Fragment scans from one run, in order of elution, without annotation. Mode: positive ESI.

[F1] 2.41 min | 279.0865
(137.1299 : 443) (156.0102 : 443) (204.0478 : 512) (213.1222 : 1000) (232.1405 : 466)

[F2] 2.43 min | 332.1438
(105.0387 : 131) (116.0958 : 198) (149.0128 : 332) (149.0579 : 1000) (149.1243 : 40) (149.8213 : 67) (150.0453 : 154) (150.0664 : 262) (201.0235 : 188) (253.1641 : 171) (255.1630 : 104) (256.1859 : 195) (271.0859 : 151) (273.0897 : 144) (315.0970 : 151)

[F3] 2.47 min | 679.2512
(164.0668 : 42) (179.0751 : 48) (203.1046 : 62) (217.0881 : 54) (335.8579 : 42) (336.4103 : 42) (337.1108 : 373) (338.1166 : 81) (365.0294 : 57) (365.0793 : 35) (365.1347 : 1000) (366.0537 : 47) (366.0887 : 53) (366.1234 : 111) (366.1562 : 71) (367.0652 : 49) (391.9373 : 32) (421.0708 : 45)

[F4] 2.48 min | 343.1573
(105.0370 : 262) (107.0808 : 100) (163.0757 : 1000) (164.0858 : 155) (164.1837 : 36) (181.0490 : 93) (181.0821 : 75) (182.0371 : 73) (261.0773 : 87) (279.2257 : 61) (313.2068 : 66) (324.1623 : 57) (325.0941 : 78) (341.1346 : 94)

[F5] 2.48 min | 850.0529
(99.1214 : 136) (163.0737 : 158) (199.0693 : 175) (247.9353 : 308) (255.1174 : 186) (289.0859 : 117) (330.0835 : 181) (434.0966 : 125) (471.8974 : 122) (476.0929 : 122) (543.9740 : 306) (563.9512 : 161) (574.0751 : 150) (675.9873 : 142) (718.1591 : 139) (807.9963 : 1000) (808.9393 : 122) (808.9929 : 294)

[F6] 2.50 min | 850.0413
(173.9866 : 97) (227.9220 : 86) (236.9691 : 78) (258.9640 : 107) (280.9229 : 105) (305.0667 : 115) (319.9249 : 84) (357.9609 : 104) (543.9507 : 91) (583.9774 : 134) (675.9697 : 89) (787.9963 : 143) (807.8000 : 83) (807.8923 : 105) (808.0090 : 1000) (808.9304 : 115) (809.0130 : 210) (824.9153 : 104)

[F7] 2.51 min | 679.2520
(105.0369 : 66) (291.0443 : 27) (303.1156 : 41) (335.1475 : 37) (336.9866 : 40) (337.0419 : 35) (337.1011 : 220) (338.1082 : 176) (344.0958 : 29) (353.0932 : 41) (365.0511 : 64) (365.1356 : 1000) (366.1322 : 227) (367.1395 : 48) (477.0533 : 28) (489.0988 : 32) (513.2515 : 35) (533.8265 : 83)

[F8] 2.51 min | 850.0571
(211.0990 : 130) (236.9585 : 121) (248.9022 : 90) (297.1661 : 118) (319.9252 : 118) (327.9448 : 94) (359.9308 : 125) (419.1008 : 85) (433.9687 : 105) (451.9034 : 103) (500.9859 : 92) (552.0070 : 97) (675.9807 : 158) (676.9521 : 120) (807.8731 : 136) (808.0095 : 1000) (809.0018 : 307) (809.8963 : 88)

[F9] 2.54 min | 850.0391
(228.9012 : 131) (261.0721 : 139) (281.1219 : 126) (291.9486 : 126) (297.9380 : 129) (319.9265 : 118) (359.0446 : 141) (369.9201 : 139) (376.2110 : 229) (417.0869 : 188) (429.1870 : 129) (463.2100 : 121) (559.1815 : 159) (563.9891 : 131) (807.8304 : 118) (807.9854 : 1000) (808.9523 : 149) (809.0079 : 370)

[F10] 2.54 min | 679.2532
(193.0244 : 60) (265.1031 : 44) (294.1479 : 49) (317.0093 : 45) (337.0134 : 52) (337.1047 : 436) (338.0976 : 107) (355.1646 : 62) (363.1347 : 75) (365.0057 : 72) (365.1369 : 1000) (366.0217 : 72) (366.1345 : 161) (366.9472 : 46) (367.1663 : 52) (368.1309 : 49) (439.0717 : 67) (499.1419 : 66)

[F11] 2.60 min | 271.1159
(179.0630 : 557) (184.0918 : 443) (211.1046 : 381) (211.1473 : 433) (213.1090 : 206) (217.0663 : 289) (235.0542 : 423) (235.1053 : 309) (237.0738 : 1000) (247.0070 : 639) (252.2208 : 639) (255.1059 : 278) (255.1307 : 381)

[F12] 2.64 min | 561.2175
(195.0364 : 73) (213.0421 : 184) (231.0520 : 158) (231.1032 : 63) (235.0233 : 73) (247.0246 : 47) (247.0807 : 50) (249.0445 : 123) (249.0655 : 217) (277.0705 : 56) (319.1500 : 52) (330.1067 : 71) (337.1137 : 66) (387.0703 : 124) (387.1331 : 1000) (388.1359 : 120) (405.1509 : 63) (527.1423 : 63)

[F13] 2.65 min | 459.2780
(89.0563 : 212) (131.0681 : 269) (133.0843 : 798) (175.0760 : 327) (177.0853 : 232) (177.1166 : 1000) (216.1321 : 310) (221.1435 : 145) (222.1311 : 141) (233.0831 : 286) (265.1647 : 202) (283.1721 : 162) (327.2004 : 172) (354.1446 : 135) (371.1713 : 178) (371.2034 : 242) (415.2492 : 135) (457.1377 : 185)

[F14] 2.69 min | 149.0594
(105.0344 : 101) (149.0583 : 1000)

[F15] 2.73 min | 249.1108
(128.0594 : 600) (131.0812 : 570) (157.0748 : 630) (159.0749 : 650) (161.0343 : 560) (161.0955 : 560) (170.0761 : 750) (171.0237 : 670) (171.0857 : 460) (188.0833 : 920) (189.0976 : 1000) (199.0729 : 460) (206.0918 : 320) (207.0818 : 490) (216.0765 : 440) (221.1069 : 550) (231.1062 : 310) (233.0503 : 490)

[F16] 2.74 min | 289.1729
(182.0522 : 154) (196.0744 : 122) (196.1262 : 93) (214.1311 : 132) (224.0843 : 108) (228.1666 : 161) (239.1474 : 76) (273.1859 : 83) (287.1155 : 132) (289.1708 : 1000)

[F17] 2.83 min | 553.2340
(223.0898 : 107) (224.0957 : 116) (237.0543 : 121) (247.0907 : 170) (249.1122 : 1000) (250.1187 : 139) (267.1220 : 605) (287.1368 : 128) (334.1207 : 131) (335.1606 : 111) (337.0904 : 179) (383.1505 : 165) (385.0847 : 105) (392.1106 : 112) (401.1598 : 209) (405.1013 : 109) (433.1576 : 153) (491.1649 : 126)

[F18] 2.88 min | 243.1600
(97.1023 : 809) (107.0857 : 742) (121.0983 : 494) (125.1045 : 1000) (163.1183 : 708) (178.9913 : 764) (189.1104 : 686) (209.1253 : 483) (225.0930 : 438) (225.1467 : 596) (227.0838 : 303) (227.1177 : 259)

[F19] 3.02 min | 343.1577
(105.0130 : 53) (105.0304 : 217) (111.0662 : 52) (127.1117 : 56) (163.0347 : 50) (163.0768 : 1000) (164.0806 : 106) (165.0756 : 60) (191.0369 : 39) (191.1521 : 44) (196.1161 : 70) (198.1030 : 55) (253.1423 : 102) (309.1619 : 46) (324.1796 : 42) (325.1487 : 39) (327.1234 : 46) (330.1037 : 50)

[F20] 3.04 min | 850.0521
(95.0489 : 77) (111.0341 : 102) (167.9425 : 73) (173.0481 : 77) (184.1226 : 81) (467.1826 : 93) (477.1405 : 90) (500.9912 : 86) (523.9617 : 109) (543.9463 : 80) (604.1520 : 73) (675.9533 : 132) (807.8860 : 145) (808.0023 : 1000) (808.9720 : 147) (809.0071 : 211) (847.3807 : 87) (850.0515 : 392)

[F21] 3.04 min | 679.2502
(205.0826 : 40) (235.0914 : 45) (265.1194 : 38) (337.0562 : 134) (337.1039 : 522) (338.0601 : 72) (338.1136 : 99) (350.8786 : 39) (353.2026 : 37) (365.0521 : 68) (365.1357 : 1000) (365.2653 : 37) (366.1389 : 139) (367.2097 : 60) (373.0714 : 37) (373.1708 : 37) (457.1502 : 40) (465.2108 : 53)

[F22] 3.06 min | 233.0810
(156.0396 : 155) (179.1004 : 56) (197.1214 : 104) (205.0686 : 160) (215.1260 : 248) (233.0796 : 1000)

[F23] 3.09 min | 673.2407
(167.0535 : 165) (170.0550 : 157) (181.0463 : 1000) (221.1401 : 160) (227.0366 : 196) (245.1559 : 176) (269.1279 : 160) (300.2299 : 198) (343.0999 : 375) (343.1493 : 160) (385.2166 : 204) (415.1525 : 226) (437.1326 : 171) (451.1823 : 182) (483.2146 : 193) (487.0717 : 278) (575.1193 : 168) (671.4096 : 182)

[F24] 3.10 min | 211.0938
(95.0861 : 51) (97.1094 : 20) (99.0471 : 16) (105.0293 : 23) (109.1012 : 43) (119.0887 : 64) (120.0956 : 20) (121.0663 : 27) (135.1150 : 94) (136.1092 : 28) (139.1075 : 26) (167.0521 : 21) (175.1416 : 52) (178.0853 : 25) (193.1210 : 16) (193.1636 : 54) (194.1683 : 28) (211.0933 : 1000)

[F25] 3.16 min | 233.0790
(188.1111 : 148) (190.9756 : 145) (207.0607 : 31) (215.1257 : 110) (217.1426 : 179) (233.0816 : 1000)

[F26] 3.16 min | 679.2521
(97.0237 : 42) (163.0774 : 42) (243.1022 : 69) (335.1481 : 47) (337.1082 : 558) (338.0784 : 94) (338.1060 : 108) (339.0854 : 42) (361.2416 : 38) (364.9748 : 50) (365.0299 : 50) (365.1342 : 1000) (365.2039 : 34) (366.1394 : 210) (366.1862 : 46) (367.1289 : 46) (367.1646 : 51) (399.1144 : 42)

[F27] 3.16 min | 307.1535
(74.9491 : 144) (97.0482 : 68) (103.0417 : 144) (221.1236 : 156) (225.0038 : 168) (231.0655 : 220) (243.1836 : 176) (247.0540 : 52) (249.1371 : 204) (285.1211 : 212) (292.0061 : 68) (305.2936 : 56) (307.1549 : 1000)

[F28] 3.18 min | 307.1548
(91.0495 : 100) (121.0634 : 98) (127.1068 : 129) (167.0839 : 103) (175.0936 : 123) (181.0447 : 159) (203.1075 : 118) (207.0858 : 195) (213.0557 : 33) (246.1643 : 136) (291.1443 : 344) (305.1333 : 203) (307.1538 : 1000)

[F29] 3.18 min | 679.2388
(211.0972 : 45) (235.0952 : 41) (276.0856 : 57) (316.1253 : 57) (317.2193 : 51) (320.2223 : 44) (337.0090 : 77) (337.0608 : 116) (337.1018 : 498) (338.1103 : 195) (339.1103 : 52) (341.1212 : 42) (361.2361 : 45) (365.1351 : 1000) (366.1336 : 227) (367.1351 : 103) (401.1664 : 42) (489.1898 : 43)

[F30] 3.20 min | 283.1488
(93.0616 : 72) (98.1029 : 98) (135.1193 : 74) (139.1200 : 92) (149.0408 : 69) (163.0627 : 185) (165.0597 : 104) (178.9907 : 92) (179.1120 : 68) (209.1193 : 71) (235.1670 : 68) (247.1899 : 87) (252.1623 : 95) (265.1276 : 79) (265.1575 : 133) (265.2495 : 134) (267.2599 : 71) (283.1527 : 1000)

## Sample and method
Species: Homo sapiens
Mass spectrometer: maXis
Run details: material: skin swab; treatment: decomposition of donor body outdoors; method: reverse phase C18, positive ESI, maXis II; extract: 80% methanol; clinical group: deceased
Project: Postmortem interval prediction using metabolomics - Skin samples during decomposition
